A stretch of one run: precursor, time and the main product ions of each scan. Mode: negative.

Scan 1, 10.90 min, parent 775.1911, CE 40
mass | intensity
78.9580 | 9
110.9838 | 6
112.9844 | 62
167.0099 | 10
220.1286 | 37
241.0416 | 6
255.7346 | 6
267.2329 | 100
435.2520 | 28
442.9974 | 7
471.5295 | 6
503.2395 | 52
605.3132 | 7
627.8279 | 6

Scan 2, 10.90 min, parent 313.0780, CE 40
mass | intensity
74.9895 | 33
91.0207 | 100
92.9936 | 6
93.0001 | 8
115.9197 | 8
138.9070 | 6
220.0072 | 39
230.2348 | 7

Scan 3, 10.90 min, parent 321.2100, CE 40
mass | intensity
66.9671 | 6
96.9589 | 75
116.9273 | 75
146.9609 | 6
217.7440 | 78
239.2078 | 5
321.2101 | 100

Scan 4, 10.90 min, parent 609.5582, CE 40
mass | intensity
78.9580 | 30
152.9947 | 36
473.2823 | 100
474.2904 | 16

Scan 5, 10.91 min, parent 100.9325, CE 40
mass | intensity
83.9293 | 1
85.9999 | 3
100.9322 | 100

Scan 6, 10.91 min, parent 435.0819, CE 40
mass | intensity
78.9578 | 6
110.9839 | 5
167.0105 | 6
185.0213 | 2
218.0375 | 3
267.2330 | 100

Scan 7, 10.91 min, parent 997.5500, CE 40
mass | intensity
78.9578 | 38
96.9680 | 6
100.9319 | 6
112.9843 | 79
115.9189 | 11
152.9948 | 36
180.9725 | 12
224.8455 | 8
224.8681 | 7
227.2010 | 97
248.9601 | 16
267.2330 | 100
316.9481 | 15
384.9362 | 11
452.9263 | 15
532.2679 | 87
533.2728 | 7
572.3005 | 80

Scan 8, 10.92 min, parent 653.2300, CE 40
mass | intensity
51.0105 | 4
68.9692 | 4
78.9580 | 6
94.8720 | 4
109.0809 | 4
112.9847 | 18
126.1176 | 4
281.2484 | 100
315.3755 | 4
449.2662 | 36
517.2578 | 21

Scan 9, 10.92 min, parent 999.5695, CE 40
mass | intensity
72.0796 | 2
78.9578 | 95
96.9684 | 8
112.9845 | 5
152.9947 | 100
171.1691 | 2
227.2010 | 39
228.2035 | 4
267.2325 | 40
268.2358 | 5
421.4962 | 3
533.2719 | 4
545.2975 | 3
568.7520 | 2
574.3058 | 4
580.7162 | 2
967.5444 | 57
968.5446 | 6

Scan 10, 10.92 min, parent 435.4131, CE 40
mass | intensity
78.9578 | 7
110.9840 | 6
167.0106 | 6
185.0214 | 2
267.2331 | 100
268.2362 | 4

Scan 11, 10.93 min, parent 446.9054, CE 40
mass | intensity
118.9651 | 4
146.9601 | 49
174.9552 | 100
219.7846 | 4
242.9428 | 44
310.9292 | 7

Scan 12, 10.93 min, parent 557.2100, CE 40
mass | intensity
78.9575 | 17
112.9841 | 10
115.9185 | 8
148.9557 | 31
152.9944 | 21
156.9002 | 8
216.9448 | 9
217.9314 | 23
217.9731 | 24
218.7455 | 38
218.7663 | 11
253.2165 | 100
284.9290 | 10
323.6526 | 9
352.9165 | 14
421.2383 | 55
459.0881 | 8
489.2264 | 25

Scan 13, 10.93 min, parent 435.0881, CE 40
mass | intensity
78.9578 | 7
110.9840 | 5
167.0104 | 5
185.0207 | 2
267.2331 | 100
268.2358 | 2

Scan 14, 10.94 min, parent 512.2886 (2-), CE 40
mass | intensity
78.9579 | 13
102.9555 | 3
104.9525 | 5
112.9842 | 5
130.9433 | 3
152.9948 | 29
221.5284 | 3
221.5553 | 6
253.2168 | 19
267.2326 | 100
267.2652 | 5
268.2360 | 7
308.9153 | 3
512.2876 | 19
565.3821 | 3
603.3441 | 2
757.3518 | 11
771.3558 | 3

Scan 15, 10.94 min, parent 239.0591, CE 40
mass | intensity
74.9894 | 8
91.0208 | 8
102.9556 | 80
112.9845 | 6
218.7608 | 5
223.0026 | 3
223.0278 | 100
224.0287 | 3

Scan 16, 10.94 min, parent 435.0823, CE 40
mass | intensity
78.9578 | 6
110.9839 | 5
167.0103 | 6
185.0209 | 3
267.2330 | 100

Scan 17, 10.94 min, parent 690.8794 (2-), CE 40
mass | intensity
112.9844 | 100
115.9195 | 10
152.9938 | 16
180.9722 | 11
248.9605 | 28
267.2346 | 10
270.9489 | 12
303.4527 | 14
316.9471 | 24
384.9357 | 13
433.7571 | 10
452.9254 | 13
589.7936 | 9
622.4274 | 11
798.2159 | 10
1091.3561 | 11
1333.2513 | 12

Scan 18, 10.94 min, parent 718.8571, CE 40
mass | intensity
78.9578 | 9
146.9597 | 39
152.9945 | 10
174.9555 | 100
219.0517 | 73
242.9445 | 23
310.9309 | 31
378.9197 | 24
486.1758 | 9

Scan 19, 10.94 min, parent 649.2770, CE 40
mass | intensity
57.0776 | 10
78.9578 | 100
96.9688 | 10
104.9525 | 56
112.9845 | 29
115.9195 | 11
152.9952 | 69
171.0055 | 32
224.8401 | 13
224.8632 | 17
224.8862 | 10
240.9294 | 29
308.9158 | 35
421.2375 | 21
421.9555 | 12
649.2802 | 27

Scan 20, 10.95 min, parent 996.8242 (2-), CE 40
mass | intensity
152.9948 | 49
180.9721 | 26
218.1619 | 39
227.2011 | 98
248.9602 | 66
267.2326 | 97
316.9471 | 39
384.9348 | 26
400.9742 | 6
452.9220 | 47
520.9095 | 44
532.2678 | 100
532.3551 | 6
572.2990 | 80
588.8975 | 32
656.8857 | 14
724.8739 | 6
928.8384 | 5

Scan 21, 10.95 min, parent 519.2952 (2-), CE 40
mass | intensity
78.9578 | 39
110.9743 | 36
110.9829 | 13
152.9949 | 42
167.0104 | 17
178.9628 | 17
253.2162 | 23
254.2208 | 34
267.2329 | 89
281.2476 | 60
282.2512 | 25
283.2554 | 69
303.4552 | 13
314.9359 | 11
387.1635 | 17
451.2714 | 100
519.2954 | 22
693.9013 | 10

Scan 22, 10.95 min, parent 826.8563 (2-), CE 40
mass | intensity
118.4350 | 8
120.7004 | 6
144.5528 | 7
180.9724 | 12
217.6311 | 100
248.9601 | 33
303.4429 | 9
310.7376 | 9
316.9474 | 20
384.9330 | 12
452.6705 | 7
452.9240 | 10
520.9100 | 12
539.3104 | 7
588.9007 | 7
1460.6326 | 9

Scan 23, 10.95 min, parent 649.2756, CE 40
mass | intensity
78.9577 | 100
104.9525 | 50
112.9842 | 19
130.9421 | 16
152.9945 | 73
171.0052 | 39
192.2252 | 11
240.9285 | 21
248.9575 | 12
308.9152 | 29
376.9033 | 12
388.9441 | 11
569.0833 | 12
649.2795 | 26

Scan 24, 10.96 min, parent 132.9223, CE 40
mass | intensity
100.9322 | 5
115.9195 | 100
116.9195 | 8
117.9171 | 6
132.9222 | 10

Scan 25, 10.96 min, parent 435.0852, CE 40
mass | intensity
78.9577 | 6
110.9839 | 5
167.0104 | 5
185.0209 | 3
267.2329 | 100
268.2359 | 3

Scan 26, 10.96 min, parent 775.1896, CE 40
mass | intensity
78.9577 | 11
110.9836 | 10
112.9842 | 57
167.0096 | 11
180.9730 | 11
267.2330 | 100
435.2523 | 24
503.2380 | 43
553.6678 | 7

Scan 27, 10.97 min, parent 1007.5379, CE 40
mass | intensity
78.9578 | 55
96.9684 | 7
112.9845 | 5
152.9947 | 100
196.0370 | 4
227.2011 | 37
267.2329 | 35
268.2369 | 2
520.2687 | 8
560.3030 | 3
693.9800 | 3
755.4828 | 2
1007.5359 | 38

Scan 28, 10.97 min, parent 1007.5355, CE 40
mass | intensity
78.9578 | 54
96.9684 | 7
112.9844 | 4
140.0113 | 2
152.9948 | 100
196.0376 | 3
227.2013 | 40
267.2326 | 40
268.2358 | 3
520.2694 | 4
560.3000 | 3
693.9798 | 3
1007.5364 | 44

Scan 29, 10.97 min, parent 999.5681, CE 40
mass | intensity
78.8818 | 2
78.9578 | 89
96.9684 | 8
112.9841 | 4
152.9947 | 100
171.0070 | 4
205.9967 | 2
218.9394 | 8
218.9670 | 11
227.2011 | 42
228.2037 | 6
267.2324 | 44
268.2389 | 6
409.9529 | 2
473.2833 | 5
729.3600 | 3
967.5464 | 47
968.5497 | 6

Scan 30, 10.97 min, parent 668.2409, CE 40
mass | intensity
78.9578 | 20
112.9844 | 15
140.8447 | 6
181.9290 | 7
196.0367 | 11
267.2326 | 100
304.1496 | 8
333.8057 | 8
386.0171 | 7
408.7942 | 8
464.2792 | 55
485.8723 | 8
532.2657 | 22

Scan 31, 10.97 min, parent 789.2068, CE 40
mass | intensity
63.0897 | 6
78.9578 | 7
110.9840 | 7
112.9844 | 62
174.9546 | 8
190.9730 | 7
248.9603 | 11
281.2481 | 100
435.1302 | 8
449.2681 | 25
517.2521 | 43

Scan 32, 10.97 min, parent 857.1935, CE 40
mass | intensity
70.8865 | 10
78.9580 | 14
112.9842 | 85
167.0096 | 12
174.9552 | 11
178.9879 | 11
180.9720 | 13
240.7798 | 12
248.9597 | 35
281.2474 | 100
449.2697 | 18
456.2134 | 11
510.0319 | 12
517.2543 | 46
533.8865 | 13
772.6686 | 11

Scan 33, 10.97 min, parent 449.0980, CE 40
mass | intensity
78.9578 | 8
110.9840 | 6
152.9947 | 2
167.0106 | 6
185.0211 | 2
281.2486 | 100
282.2509 | 2

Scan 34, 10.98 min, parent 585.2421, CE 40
mass | intensity
78.9578 | 8
110.9836 | 6
112.9843 | 5
152.9949 | 5
167.0102 | 10
185.0213 | 5
281.2482 | 100
282.2522 | 4
449.2664 | 50
449.3360 | 2
450.2734 | 3
517.2536 | 21

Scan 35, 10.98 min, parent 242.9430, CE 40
mass | intensity
118.9651 | 18
146.9600 | 74
160.9756 | 4
174.9551 | 100
217.8279 | 3
217.8531 | 17

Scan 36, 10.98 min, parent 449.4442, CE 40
mass | intensity
78.9578 | 9
110.9840 | 6
152.9949 | 2
167.0105 | 7
185.0210 | 2
281.2487 | 100
282.2513 | 5

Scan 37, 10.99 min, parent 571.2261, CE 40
mass | intensity
78.9576 | 8
110.9837 | 6
112.9845 | 5
167.0101 | 7
185.0217 | 3
218.2734 | 11
267.2328 | 100
268.2368 | 3
435.2512 | 49
436.2536 | 3
503.2383 | 21

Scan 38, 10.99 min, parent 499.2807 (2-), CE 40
mass | intensity
78.9578 | 23
98.8685 | 3
152.9948 | 59
158.9777 | 15
171.0049 | 4
218.3062 | 18
218.3334 | 7
226.9653 | 6
227.2011 | 100
228.2049 | 8
267.2328 | 89
268.2372 | 9
499.2808 | 26
577.3317 | 5
617.3585 | 4
731.3345 | 10
756.2639 | 3
771.3571 | 14

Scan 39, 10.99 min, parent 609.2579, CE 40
mass | intensity
67.8903 | 4
78.9578 | 9
152.9949 | 8
205.1592 | 10
217.7872 | 4
224.8645 | 7
313.9363 | 3
457.2525 | 8
473.2822 | 100
474.2863 | 8
541.2723 | 9

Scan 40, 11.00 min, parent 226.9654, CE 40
mass | intensity
61.9881 | 5
70.9973 | 5
86.9924 | 13
92.9947 | 7
93.8719 | 6
102.9875 | 20
114.9875 | 12
130.9824 | 88
142.9913 | 13
158.9775 | 100
162.9977 | 10
198.1352 | 5
206.9862 | 7
218.2060 | 16
218.2326 | 44

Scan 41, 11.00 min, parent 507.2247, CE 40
mass | intensity
78.9577 | 20
110.9837 | 6
112.9846 | 6
152.9942 | 10
167.0092 | 8
218.1960 | 10
218.2022 | 7
218.2357 | 10
254.2200 | 5
255.2296 | 5
267.2343 | 9
268.2364 | 8
281.2484 | 100
441.0276 | 5
449.2660 | 28
507.2223 | 35

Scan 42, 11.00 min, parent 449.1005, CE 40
mass | intensity
78.9578 | 8
110.9840 | 5
152.9946 | 3
167.0105 | 7
185.0212 | 3
281.2486 | 100
282.2509 | 2

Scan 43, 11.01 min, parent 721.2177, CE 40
mass | intensity
78.9576 | 7
110.9838 | 7
112.9844 | 42
167.0106 | 12
180.9719 | 6
221.2759 | 9
281.2486 | 100
393.0719 | 3
449.2660 | 32
471.2480 | 4
517.2559 | 47

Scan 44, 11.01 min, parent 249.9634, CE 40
mass | intensity
79.9563 | 12
112.9843 | 100
113.9877 | 90

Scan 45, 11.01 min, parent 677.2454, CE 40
mass | intensity
78.9579 | 8
112.9845 | 7
143.8772 | 5
205.1590 | 14
265.2429 | 5
473.2810 | 100
474.2899 | 5
541.2703 | 17

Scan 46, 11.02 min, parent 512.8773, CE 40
mass | intensity
78.9577 | 21
104.9525 | 15
112.9842 | 4
130.9426 | 3
152.9947 | 39
218.1537 | 3
218.1879 | 9
218.2256 | 2
240.9284 | 5
253.2172 | 20
254.2207 | 3
267.2328 | 100
268.2359 | 16
275.2775 | 3
308.9175 | 4
449.4909 | 2
508.7389 | 2

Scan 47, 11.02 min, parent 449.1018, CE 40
mass | intensity
78.9578 | 9
110.9840 | 6
152.9947 | 3
167.0104 | 7
185.0215 | 2
217.7661 | 2
281.2486 | 100
282.2513 | 2

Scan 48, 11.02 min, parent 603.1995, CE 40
mass | intensity
78.9581 | 13
79.0313 | 5
100.9321 | 26
108.1402 | 5
115.9194 | 100
116.9275 | 8
130.9431 | 95
152.9941 | 15
206.0394 | 6
206.8254 | 6
217.7473 | 23
217.7834 | 11
224.8628 | 8
241.0502 | 6
267.2324 | 16
281.2511 | 8
473.2814 | 6

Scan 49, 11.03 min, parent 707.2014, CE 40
mass | intensity
78.9580 | 9
110.9838 | 5
112.9845 | 32
167.0108 | 14
218.1307 | 47
249.0795 | 4
267.2326 | 100
291.7594 | 6
326.7005 | 5
371.6537 | 5
379.0829 | 5
435.2519 | 26
503.2372 | 32
530.1763 | 4

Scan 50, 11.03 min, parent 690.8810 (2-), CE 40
mass | intensity
109.7352 | 10
112.9844 | 100
219.7173 | 63
248.9597 | 35
267.2326 | 10
316.9459 | 12
335.1494 | 10
384.9358 | 14
452.9233 | 15
470.9486 | 11
520.9060 | 11
770.0770 | 11
824.5339 | 12

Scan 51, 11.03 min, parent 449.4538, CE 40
mass | intensity
78.9578 | 11
110.9840 | 7
152.9948 | 4
167.0105 | 8
185.0210 | 3
281.2486 | 100
282.2514 | 5

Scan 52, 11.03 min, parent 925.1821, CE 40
mass | intensity
78.9579 | 13
112.9843 | 100
167.0107 | 9
174.0691 | 6
180.9720 | 8
185.0211 | 6
217.8225 | 85
248.9606 | 33
281.2477 | 87
310.9554 | 10
316.9483 | 8
446.9321 | 7
449.2692 | 18
517.2551 | 35
561.3538 | 6
585.2365 | 9
607.2275 | 8
653.2239 | 8

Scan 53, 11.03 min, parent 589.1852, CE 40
mass | intensity
112.9844 | 100
115.9194 | 5
116.9273 | 7
130.9429 | 3
180.9722 | 16
217.8225 | 5
248.9601 | 48
316.9475 | 25
384.9363 | 3

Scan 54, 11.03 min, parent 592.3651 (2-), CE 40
mass | intensity
112.9846 | 16
152.9945 | 68
174.9547 | 10
217.7639 | 13
217.8042 | 38
217.8427 | 10
224.6383 | 9
224.8498 | 10
267.2328 | 24
279.2328 | 100
280.2364 | 10
295.2664 | 13
370.7957 | 9
415.2274 | 12
524.3129 | 11
592.3737 | 11
643.4484 | 9
1007.8264 | 11

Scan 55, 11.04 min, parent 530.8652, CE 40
mass | intensity
78.9579 | 28
95.0113 | 16
102.9471 | 25
134.1592 | 16
146.9374 | 47
190.9271 | 61
205.1594 | 19
227.2013 | 100
258.9146 | 32
267.2332 | 46
369.8016 | 18
395.2192 | 24
431.2404 | 18
463.2040 | 27
473.2831 | 69

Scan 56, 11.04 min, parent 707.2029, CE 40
mass | intensity
78.9577 | 6
81.0078 | 3
89.8631 | 4
99.9564 | 3
110.9840 | 5
112.9845 | 33
167.0103 | 10
192.8914 | 4
217.7872 | 51
267.2330 | 100
347.1196 | 4
435.2512 | 28
503.2378 | 32
605.1355 | 4

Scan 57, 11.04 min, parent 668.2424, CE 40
mass | intensity
78.9577 | 17
112.9844 | 13
115.9193 | 10
137.0919 | 7
138.1507 | 7
214.0472 | 10
267.2333 | 100
281.2515 | 8
464.2778 | 44
532.2648 | 23

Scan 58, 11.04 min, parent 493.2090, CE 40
mass | intensity
78.9578 | 39
96.9686 | 3
112.9848 | 2
140.0108 | 4
152.9947 | 62
153.9985 | 5
196.0381 | 4
227.2012 | 82
228.2044 | 41
267.2329 | 100
268.2363 | 51
296.2665 | 10
302.8747 | 2
387.6772 | 3
424.2463 | 3
425.2522 | 7
435.2531 | 9
493.2118 | 10

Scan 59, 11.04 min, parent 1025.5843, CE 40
mass | intensity
78.9577 | 75
90.8583 | 3
96.9688 | 8
112.9847 | 6
133.9368 | 3
152.9948 | 100
224.8619 | 5
224.8847 | 4
248.9599 | 4
253.2177 | 10
267.2328 | 55
268.2367 | 5
560.2988 | 21
582.0567 | 3
993.5713 | 11
1025.5846 | 23

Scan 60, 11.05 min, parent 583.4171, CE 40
mass | intensity
78.9576 | 3
110.9745 | 18
118.9646 | 4
146.9601 | 42
165.0531 | 3
174.9551 | 100
205.1592 | 37
206.1609 | 3
217.8105 | 8
217.8494 | 13
217.8846 | 4
242.9429 | 41
242.9682 | 4
267.2324 | 4
310.9298 | 17
378.9187 | 4
523.1454 | 3
583.4155 | 38

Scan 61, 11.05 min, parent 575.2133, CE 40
mass | intensity
78.9579 | 29
99.9249 | 13
102.9554 | 21
115.9197 | 21
116.9271 | 99
130.9432 | 19
152.9946 | 23
164.1170 | 12
187.9049 | 12
259.9965 | 12
260.8097 | 13
281.2480 | 100
343.3203 | 12
401.1595 | 14
449.2674 | 21
507.2261 | 52

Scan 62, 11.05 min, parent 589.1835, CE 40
mass | intensity
112.9844 | 100
115.9195 | 5
116.9272 | 6
130.9429 | 3
180.9722 | 16
248.9600 | 45
316.9474 | 24
384.9340 | 4

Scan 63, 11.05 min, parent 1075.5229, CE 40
mass | intensity
78.9577 | 55
112.9845 | 12
115.9191 | 5
140.1587 | 5
152.9948 | 100
178.9776 | 4
214.9146 | 5
227.2007 | 28
248.9605 | 6
267.2327 | 35
317.2894 | 4
625.1351 | 5
743.2605 | 7
872.5669 | 5
914.5654 | 5
990.6796 | 6
1007.5431 | 37

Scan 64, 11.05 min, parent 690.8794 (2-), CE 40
mass | intensity
99.4235 | 14
106.5967 | 14
112.9841 | 100
130.9421 | 15
141.3883 | 12
180.9719 | 15
226.3499 | 12
248.9599 | 32
316.9479 | 27
343.1028 | 13
384.9343 | 15
452.9222 | 19
485.0127 | 13

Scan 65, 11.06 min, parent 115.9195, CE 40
mass | intensity
99.9246 | 31
100.9249 | 1
115.9196 | 100

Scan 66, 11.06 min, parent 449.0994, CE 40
mass | intensity
78.9578 | 11
110.9840 | 7
152.9947 | 4
167.0105 | 9
185.0207 | 2
218.0495 | 3
281.2485 | 100
282.2517 | 2

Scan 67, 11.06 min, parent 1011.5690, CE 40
mass | intensity
78.9578 | 63
96.9684 | 8
100.9325 | 4
112.9846 | 2
115.9193 | 3
130.9423 | 3
150.9783 | 3
152.9947 | 100
171.0049 | 3
253.2170 | 31
267.2328 | 31
546.2836 | 14
560.2992 | 14
589.3322 | 2
618.3412 | 2
1011.5695 | 36

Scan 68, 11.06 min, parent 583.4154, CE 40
mass | intensity
78.9578 | 5
110.9744 | 19
118.9649 | 3
146.9598 | 40
152.9946 | 3
174.9552 | 100
205.1592 | 46
217.8086 | 9
217.8519 | 11
242.9426 | 43
242.9671 | 4
267.2327 | 5
281.2488 | 4
310.9283 | 21
378.9218 | 6
411.6846 | 3
508.9742 | 3
583.4161 | 46

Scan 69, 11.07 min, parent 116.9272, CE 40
mass | intensity
99.9245 | 19
100.9247 | 4
101.9229 | 1
116.9276 | 100

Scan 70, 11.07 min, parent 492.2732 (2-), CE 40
mass | intensity
78.9578 | 21
140.0105 | 4
152.9947 | 46
196.0374 | 6
219.2719 | 3
219.2992 | 4
227.2011 | 100
228.2048 | 5
256.2359 | 5
267.2328 | 100
268.2366 | 6
295.2639 | 28
424.2476 | 20
492.2682 | 47
563.3114 | 4
603.3425 | 5
717.3081 | 9
757.3463 | 8

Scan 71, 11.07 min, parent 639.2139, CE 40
mass | intensity
78.9577 | 9
94.9239 | 3
110.9839 | 4
112.9844 | 17
167.0106 | 7
256.8836 | 3
267.2327 | 100
267.2655 | 5
268.2343 | 3
424.4921 | 4
435.2513 | 46
503.2381 | 32

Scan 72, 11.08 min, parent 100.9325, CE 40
mass | intensity
78.9185 | 1
85.9997 | 3
86.0047 | 1
100.9325 | 100

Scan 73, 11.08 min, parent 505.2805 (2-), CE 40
mass | intensity
78.9575 | 18
152.9945 | 43
164.9263 | 8
167.0107 | 4
174.9541 | 6
218.4520 | 18
218.4793 | 12
232.9139 | 4
253.2169 | 71
254.2203 | 5
267.2325 | 100
268.2358 | 22
269.2394 | 31
303.4570 | 5
437.2574 | 27
505.2859 | 14
743.3314 | 12
757.3492 | 10

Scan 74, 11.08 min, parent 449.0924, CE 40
mass | intensity
78.9578 | 11
110.9839 | 7
152.9947 | 4
167.0105 | 9
185.0208 | 3
217.9647 | 4
281.2484 | 100
282.2514 | 2

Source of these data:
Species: Edwardsiella tarda
Mass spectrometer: Agilent 6470A
Run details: time: 5 h; material: Bacterial cells; strain: ATCC 15947; treatment: control (no arginine); medium: M9 minimal medium; chromatography: Normal phase; Agilent ZORBAX Eclipse Plus C18 (100 x 2.1 mm, 3.5 µm)
Project: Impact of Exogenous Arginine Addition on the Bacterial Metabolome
